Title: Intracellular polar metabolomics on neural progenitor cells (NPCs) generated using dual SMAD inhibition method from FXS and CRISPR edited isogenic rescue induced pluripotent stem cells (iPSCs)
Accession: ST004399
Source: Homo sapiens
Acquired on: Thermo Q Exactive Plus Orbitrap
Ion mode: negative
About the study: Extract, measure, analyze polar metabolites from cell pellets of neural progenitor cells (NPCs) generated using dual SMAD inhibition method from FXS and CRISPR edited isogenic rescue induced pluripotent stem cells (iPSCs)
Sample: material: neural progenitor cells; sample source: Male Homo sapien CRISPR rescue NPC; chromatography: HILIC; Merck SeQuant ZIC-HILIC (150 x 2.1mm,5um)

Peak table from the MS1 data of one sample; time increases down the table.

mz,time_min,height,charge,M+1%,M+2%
89.013,7.08,2.5e5,-,-,-
239.140,7.08,2.5e5,-,-,-
156.056,7.08,2.4e5,-,-,-
196.062,7.08,2.3e5,-,-,-
200.093,7.08,2.3e5,-,-,-
212.094,7.08,2.2e5,-,-,-
188.057,7.08,2.2e5,-,-,-
206.103,7.08,2.1e5,-,-,-
161.082,7.08,2.0e5,-,-,-
155.035,7.08,2.0e5,-,-,-
158.071,7.08,2.0e5,-,-,-
191.057,7.08,2.0e5,-,-,-
169.051,7.08,1.8e5,-,-,-
211.073,7.08,1.7e5,-,-,-
241.084,7.08,1.7e5,-,-,-
255.100,7.08,1.7e5,-,-,-
142.040,7.08,1.7e5,-,-,-
199.073,7.08,1.6e5,-,-,-
182.046,7.08,1.6e5,-,-,-
158.035,7.08,1.6e5,-,-,-
229.084,7.08,1.6e5,-,-,-
185.046,7.08,1.6e5,-,-,-
226.073,7.08,1.5e5,-,-,-
199.062,7.08,1.5e5,-,-,-
135.066,7.08,1.5e5,-,-,-
177.040,7.08,1.5e5,-,-,-
239.105,7.08,1.5e5,-,-,-
178.061,7.08,1.5e5,-,-,-
230.068,7.08,1.4e5,-,-,-
224.094,7.08,1.4e5,-,-,-
205.072,7.08,1.4e5,-,-,-
176.046,7.08,1.3e5,-,-,-
165.077,7.08,1.3e5,-,-,-
188.093,7.08,1.3e5,-,-,-
162.030,7.08,1.2e5,-,-,-
215.093,7.08,1.2e5,-,-,-
154.061,7.08,1.2e5,-,-,-
268.104,7.08,1.2e5,-,-,-
217.072,7.08,1.1e5,-,-,-
213.078,7.08,1.1e5,-,-,-
172.051,7.08,1.1e5,-,-,-
189.041,7.08,1.1e5,-,-,-
136.039,7.08,1.1e5,-,-,-
190.062,7.08,1.0e5,-,-,-
218.068,7.08,1.0e5,-,-,-
266.116,7.08,1.0e5,-,-,-
220.083,7.08,1.0e5,-,-,-
178.072,7.08,9.9e4,-,-,-
269.116,7.08,9.9e4,-,-,-
117.045,7.08,9.6e4,-,-,-
108.032,7.08,9.2e4,-,-,-
268.095,7.08,9.0e4,-,-,-
251.105,7.08,8.9e4,-,-,-
254.105,7.08,8.1e4,-,-,-
240.100,7.08,7.6e4,-,-,-
349.162,7.09,9.7e4,-,-,-
71.012,7.11,8.9e5,-,-,-
190.072,7.11,4.4e5,-,-,-
72.992,7.11,3.6e5,-,-,-
134.071,7.11,1.6e5,-,-,-
135.019,7.11,1.5e5,-,-,-
169.097,7.13,3.2e5,-,-,-
243.062,7.13,2.9e5,-,-,-
148.990,7.13,2.8e5,1,18,-
90.970,7.13,2.6e5,-,-,-
366.109,7.13,2.4e5,-,-,-
76.003,7.13,1.3e5,-,-,-
145.061,7.13,9.2e4,-,-,-
280.979,7.13,8.3e4,-,-,-
133.051,7.15,5.5e5,-,-,-
315.094,7.15,4.6e5,1,13,-
288.056,7.15,3.8e5,1,19,-
94.982,7.15,1.9e5,-,-,-
171.077,7.15,1.7e5,-,-,-
146.054,7.15,1.4e5,-,-,-
95.013,7.15,1.4e5,-,-,-
99.044,7.15,1.2e5,-,-,-
110.043,7.15,1.0e5,-,-,-
417.155,7.15,9.8e4,1,13,-
221.012,7.15,9.8e4,-,-,-
140.045,7.15,8.9e4,-,-,-
308.995,7.15,8.1e4,-,-,-
361.007,7.16,1.5e5,-,-,-
290.088,7.18,4.3e5,1,10,-
327.057,7.18,2.0e5,-,-,-
322.083,7.18,1.4e5,-,-,-
242.052,7.18,1.0e5,-,-,-
201.089,7.18,9.5e4,-,-,-
104.024,7.18,9.3e4,-,-,-
417.188,7.18,9.0e4,-,-,-
323.079,7.20,5.5e5,1,13,2
383.114,7.20,1.7e5,-,-,-
293.049,7.20,1.6e5,1,8,-
155.009,7.20,1.3e5,-,-,-
386.973,7.20,7.5e4,1,16,-
141.018,7.22,4.3e5,-,-,-
196.074,7.22,3.0e5,-,-,-
164.038,7.22,1.5e5,-,-,-
111.008,7.27,6.9e5,-,-,-
133.051,7.27,6.6e5,-,-,-
180.059,7.27,1.1e5,-,-,-
256.059,7.27,9.0e4,-,-,-
257.819,7.28,4.9e5,-,-,-
255.822,7.28,4.8e5,-,-,-
259.816,7.28,1.8e5,-,-,-
297.823,7.28,7.9e4,-,-,-
140.034,7.30,9.1e4,-,-,-
258.982,7.30,3.8e5,1,3,-
260.980,7.32,4.2e5,1,7,-
270.946,7.32,2.5e5,1,4,71
171.831,7.32,1.3e5,-,-,-
332.859,7.32,1.3e5,-,-,-
169.833,7.34,2.3e5,-,-,-
167.836,7.34,2.0e5,-,-,-
201.801,7.34,1.6e5,-,-,-
330.862,7.34,1.1e5,-,-,-
148.051,7.37,9.2e5,-,-,-
91.029,7.37,8.5e5,-,-,-
133.051,7.37,8.2e5,-,-,-
136.050,7.37,7.4e5,-,-,-
199.804,7.37,7.3e5,-,-,-
226.012,7.37,6.2e5,-,-,-
124.050,7.37,5.2e5,-,-,-
211.001,7.37,4.1e5,-,-,-
125.034,7.37,4.0e5,-,-,-
187.062,7.37,3.9e5,-,-,-
160.051,7.37,3.7e5,-,-,-
254.882,7.37,3.6e5,-,-,-
252.884,7.37,3.1e5,-,-,-
137.034,7.37,3.1e5,-,-,-
225.089,7.37,2.4e5,-,-,-
152.046,7.37,2.2e5,-,-,-
203.093,7.37,2.0e5,-,-,-
123.019,7.37,1.9e5,-,-,-
200.093,7.37,1.9e5,-,-,-
150.030,7.37,1.9e5,-,-,-
166.061,7.37,1.8e5,-,-,-
94.003,7.37,1.7e5,-,-,-
132.019,7.37,1.6e5,-,-,-
170.832,7.37,1.6e5,-,-,-
178.061,7.37,1.5e5,-,-,-
138.030,7.37,1.5e5,-,-,-
120.019,7.37,1.5e5,-,-,-
140.045,7.37,1.5e5,-,-,-
199.061,7.37,1.4e5,-,-,-
203.056,7.37,1.3e5,-,-,-
104.024,7.37,1.3e5,-,-,-
232.084,7.37,1.2e5,-,-,-
319.007,7.37,1.2e5,-,-,-
170.046,7.37,1.1e5,-,-,-
142.040,7.37,1.1e5,-,-,-
303.002,7.37,1.0e5,-,-,-
215.056,7.37,9.9e4,-,-,-
201.088,7.37,9.9e4,-,-,-
253.085,7.37,9.9e4,-,-,-
189.003,7.37,9.8e4,-,-,-
168.835,7.37,9.3e4,-,-,-
144.029,7.37,9.2e4,-,-,-
264.055,7.37,9.0e4,-,-,-
283.030,7.37,3.4e5,-,-,-
369.121,7.37,2.4e5,1,22,-
282.034,7.37,7.5e4,-,-,-
305.045,7.39,7.5e5,1,11,4
130.888,7.39,4.5e5,-,-,-
190.072,7.39,3.5e5,-,-,-
292.050,7.39,3.5e5,1,17,-
293.176,7.39,3.0e5,-,-,-
201.077,7.39,2.9e5,-,-,-
325.095,7.39,2.7e5,-,-,-
112.987,7.39,2.7e5,-,-,-
164.835,7.39,2.6e5,-,-,-
228.009,7.39,2.1e5,-,-,-
163.024,7.39,1.9e5,-,-,-
249.037,7.39,1.8e5,1,10,10
135.024,7.39,1.6e5,-,-,-
229.072,7.39,1.4e5,-,-,-
108.055,7.39,1.3e5,-,-,-
328.169,7.39,1.3e5,1,20,36
229.029,7.39,1.1e5,-,-,-
259.039,7.39,1.1e5,1,15,-
209.066,7.39,1.1e5,-,-,-
239.003,7.40,1.7e5,-,-,-
134.894,7.42,6.8e5,-,-,-
262.996,7.42,6.1e5,1,3,-
260.998,7.42,5.1e5,-,-,-
134.864,7.42,5.0e5,-,-,-
110.975,7.42,2.7e5,-,-,-
136.891,7.42,2.6e5,-,-,-
94.982,7.42,1.3e5,-,-,-
170.023,7.42,1.2e5,-,-,-
194.996,7.42,1.0e5,-,-,-
342.076,7.42,8.5e4,-,-,-
371.137,7.42,6.2e5,1,32,5
98.966,7.44,8.9e5,-,-,-
94.924,7.44,8.7e5,-,-,-
217.037,7.44,3.0e5,-,-,-
136.862,7.44,2.7e5,-,-,-
212.928,7.44,1.9e5,-,-,-
167.836,7.44,1.8e5,-,-,-
257.939,7.44,1.3e5,-,-,-
247.040,7.44,1.1e5,-,-,-
328.115,7.44,9.5e4,-,-,-
195.051,7.44,8.3e4,-,-,-
370.140,7.44,1.6e5,-,-,-
291.066,7.44,8.3e4,-,-,-
80.964,7.46,9.1e5,-,-,-
162.842,7.46,7.2e5,-,-,-
362.027,7.46,2.3e5,-,-,-
420.109,7.46,1.9e5,-,-,-
138.874,7.46,1.7e5,-,-,-
136.876,7.46,1.5e5,-,-,-
252.055,7.46,1.4e5,-,-,-
223.028,7.46,1.2e5,-,-,-
210.939,7.46,1.1e5,-,-,-
196.975,7.46,1.1e5,-,-,-
228.063,7.46,7.8e4,-,-,-
363.023,7.49,8.2e5,1,14,-
164.839,7.49,6.3e5,-,-,-
165.836,7.49,3.8e5,-,-,-
267.035,7.49,2.8e5,-,-,-
168.831,7.49,1.4e5,-,-,-
289.070,7.49,1.4e5,-,-,-
249.024,7.49,9.8e4,-,-,-
152.883,7.49,9.4e4,-,-,-
418.112,7.49,5.7e5,1,14,-
221.049,7.49,2.2e5,-,-,-
377.113,7.49,1.5e5,1,19,-
475.111,7.49,1.1e5,-,-,-
371.009,7.49,7.6e4,-,-,-
445.158,7.51,3.3e5,1,19,-
280.104,7.51,2.5e5,-,-,-
277.086,7.51,9.6e4,-,-,-
166.017,7.51,9.1e4,-,-,-
286.047,7.51,2.6e5,-,-,-
266.039,7.51,7.5e4,-,-,-
91.029,7.53,5.3e5,-,-,-
78.958,7.53,5.2e5,-,-,-
108.019,7.53,2.6e5,-,-,-
189.077,7.53,2.5e5,-,-,-
150.066,7.53,2.3e5,-,-,-
187.062,7.53,2.2e5,-,-,-
160.051,7.53,2.2e5,-,-,-
162.066,7.53,2.1e5,-,-,-
116.024,7.53,2.0e5,-,-,-
146.035,7.53,1.8e5,-,-,-
119.024,7.53,1.8e5,-,-,-
213.089,7.53,1.8e5,-,-,-
146.071,7.53,1.7e5,-,-,-
210.078,7.53,1.6e5,-,-,-
180.033,7.53,1.6e5,-,-,-
177.077,7.53,1.6e5,-,-,-
123.019,7.53,1.5e5,-,-,-
348.087,7.53,1.5e5,1,12,-
200.093,7.53,1.4e5,-,-,-
138.030,7.53,1.4e5,-,-,-
201.077,7.53,1.3e5,-,-,-
151.062,7.53,1.1e5,-,-,-
288.120,7.53,1.1e5,-,-,-
126.902,7.53,9.9e4,-,-,-
110.925,7.53,9.6e4,-,-,-
188.067,7.53,9.1e4,-,-,-
174.066,7.53,8.9e4,-,-,-
320.092,7.54,4.0e5,1,13,-
207.068,7.56,3.4e5,-,-,-
217.039,7.56,2.7e5,-,-,-
441.000,7.56,1.6e5,-,-,-
408.899,7.56,1.5e5,-,-,-
229.083,7.56,1.3e5,-,-,-
164.046,7.56,1.3e5,-,-,-
217.072,7.56,1.2e5,-,-,-
244.084,7.56,1.1e5,-,-,-
277.931,7.56,1.0e5,-,-,-
150.886,7.56,9.0e4,-,-,-
206.071,7.56,8.7e4,-,-,-
218.086,7.56,8.6e4,-,-,-
307.080,7.56,7.6e4,-,-,-
144.869,7.58,7.0e5,-,-,-
311.912,7.58,1.7e5,-,-,-
259.921,7.58,1.6e5,-,-,-
108.901,7.58,1.3e5,-,-,-
180.066,7.58,1.3e5,-,-,-
161.056,7.58,1.0e5,-,-,-
268.801,7.58,7.6e4,-,-,-
336.899,7.59,2.8e5,1,30,16
484.880,7.59,1.2e5,1,30,-
258.921,7.61,8.2e5,-,-,-
377.086,7.61,6.7e5,-,-,-
146.866,7.61,6.4e5,-,-,-
314.905,7.61,3.6e5,-,-,-
174.946,7.61,3.0e5,-,-,-
379.083,7.61,2.6e5,-,-,-
430.836,7.61,2.2e5,1,30,-
293.891,7.61,1.8e5,-,-,-
275.935,7.61,1.5e5,-,-,-
424.856,7.61,1.4e5,1,19,-
130.929,7.61,1.3e5,-,-,-
137.939,7.61,1.2e5,-,-,-
328.925,7.61,1.0e5,-,-,-
252.942,7.61,9.7e4,-,-,-
347.878,7.61,8.9e4,-,-,-
412.825,7.61,8.7e4,-,-,-
368.883,7.61,8.1e4,-,-,-
352.858,7.61,8.6e4,-,-,-
370.869,7.63,7.4e5,1,26,17
128.932,7.63,7.3e5,-,-,-
246.057,7.63,6.8e5,-,-,-
198.954,7.63,5.2e5,-,-,-
82.945,7.63,4.2e5,-,-,-
148.863,7.63,2.7e5,-,-,-
313.909,7.63,1.9e5,-,-,-
348.876,7.63,1.5e5,-,-,-
197.957,7.63,1.5e5,-,-,-
508.813,7.63,1.5e5,1,39,30
132.945,7.63,1.3e5,-,-,-
102.018,7.63,1.2e5,-,-,-
294.888,7.63,1.2e5,-,-,-
134.053,7.63,1.0e5,-,-,-
330.919,7.63,7.2e5,1,29,-
346.891,7.63,5.3e5,1,23,45
346.879,7.63,3.5e5,-,-,-
257.925,7.63,2.6e5,-,-,-
279.039,7.63,1.9e5,-,-,-
327.068,7.63,9.2e4,-,-,-
388.892,7.63,9.0e4,1,22,25
260.918,7.63,8.3e4,-,-,-
234.921,7.65,7.9e5,-,-,-
78.958,7.65,6.7e5,-,-,-
276.932,7.65,5.3e5,-,-,-
399.144,7.65,5.2e5,1,19,-
131.889,7.65,3.6e5,-,-,-
84.942,7.65,3.6e5,-,-,-
344.110,7.65,3.1e5,1,14,-
196.064,7.65,3.0e5,-,-,-
270.899,7.65,2.5e5,-,-,-
290.906,7.65,2.2e5,-,-,-
442.867,7.65,2.1e5,1,30,50
329.923,7.65,2.1e5,-,-,-
199.019,7.65,1.9e5,-,-,-
321.049,7.65,1.9e5,1,7,-
155.946,7.65,1.5e5,-,-,-
132.041,7.65,1.5e5,-,-,-
269.901,7.65,9.5e4,-,-,-
335.902,7.65,8.2e4,-,-,-
396.865,7.65,8.1e4,-,-,-
170.023,7.65,8.0e4,-,-,-
179.034,7.65,7.6e4,-,-,-
328.062,7.66,1.9e5,1,18,-
550.770,7.66,9.3e4,-,-,-
287.912,7.68,8.6e5,1,12,43
326.065,7.68,6.9e5,-,-,-
306.077,7.68,6.6e5,-,-,-
312.908,7.68,6.5e5,-,-,-
268.901,7.68,6.0e5,-,-,-
197.022,7.68,5.7e5,-,-,-
211.931,7.68,3.7e5,-,-,-
163.839,7.68,3.6e5,-,-,-
332.916,7.68,3.4e5,1,20,7
248.054,7.68,2.8e5,-,-,-
166.834,7.68,2.6e5,-,-,-
103.002,7.68,2.3e5,-,-,-
121.032,7.68,2.2e5,-,-,-
143.047,7.68,1.2e5,-,-,-
319.007,7.68,8.2e5,1,19,35
283.030,7.68,7.3e5,-,-,-
245.125,7.68,2.0e5,-,-,-
438.985,7.68,1.0e5,-,-,-
73.028,7.70,8.5e5,-,-,-
112.984,7.70,6.2e5,-,-,-
105.018,7.70,5.9e5,-,-,-
146.045,7.70,3.5e5,-,-,-
318.010,7.70,2.4e5,-,-,-
171.077,7.70,2.1e5,-,-,-
130.035,7.70,1.9e5,-,-,-
282.033,7.70,1.7e5,-,-,-
358.126,7.70,1.5e5,-,-,-
330.077,7.70,1.3e5,1,12,-
227.067,7.70,1.3e5,-,-,-
152.034,7.70,9.7e4,-,-,-
220.082,7.70,8.3e4,-,-,-
361.007,7.71,5.2e5,-,-,-
239.077,7.71,4.2e5,1,15,-
319.061,7.71,1.7e5,-,-,-
234.015,7.71,8.9e4,-,-,-
71.012,7.72,8.0e5,-,-,-
149.044,7.72,3.7e5,-,-,-
91.029,7.72,3.6e5,-,-,-
261.055,7.72,3.3e5,-,-,-
170.045,7.72,2.6e5,-,-,-
217.018,7.72,2.0e5,-,-,-
187.097,7.72,1.6e5,-,-,-
88.003,7.72,1.5e5,-,-,-
151.039,7.72,1.5e5,-,-,-
138.019,7.72,1.5e5,-,-,-
174.040,7.72,1.5e5,-,-,-
245.114,7.72,1.3e5,-,-,-
130.956,7.72,1.3e5,-,-,-
240.089,7.72,1.1e5,-,-,-
209.056,7.72,1.1e5,-,-,-
130.022,7.72,1.0e5,-,-,-
259.094,7.72,9.8e4,-,-,-
